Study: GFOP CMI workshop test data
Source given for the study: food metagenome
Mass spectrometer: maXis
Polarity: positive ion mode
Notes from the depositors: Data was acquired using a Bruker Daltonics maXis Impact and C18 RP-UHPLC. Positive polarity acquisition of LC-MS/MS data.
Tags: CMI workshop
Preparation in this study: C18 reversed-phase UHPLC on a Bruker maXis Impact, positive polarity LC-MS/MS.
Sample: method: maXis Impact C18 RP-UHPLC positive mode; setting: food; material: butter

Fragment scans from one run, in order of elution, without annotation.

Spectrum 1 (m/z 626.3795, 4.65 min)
624.0314 262
623.0327 999
622.0272 41
559.0193 38
541.0108 113
540.0070 37

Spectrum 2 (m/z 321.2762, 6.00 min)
321.2748 117
210.1519 201
209.1508 999
127.0719 42

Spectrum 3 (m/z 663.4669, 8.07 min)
663.4657 999
622.0265 162

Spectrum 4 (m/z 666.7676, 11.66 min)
666.7673 999
651.7704 116
591.3733 96
423.2691 86

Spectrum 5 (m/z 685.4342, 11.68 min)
685.4363 999
683.4231 19

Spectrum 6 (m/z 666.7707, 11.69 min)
666.7683 999
663.4543 66
608.3613 51
607.3940 89
552.3369 107
551.3240 140
496.2686 59
495.2692 186
439.2065 94

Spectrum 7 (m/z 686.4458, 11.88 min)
686.4506 999
671.1078 43
670.7803 67
475.2877 44

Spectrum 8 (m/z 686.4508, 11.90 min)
686.4502 999
671.1190 59
670.7885 40
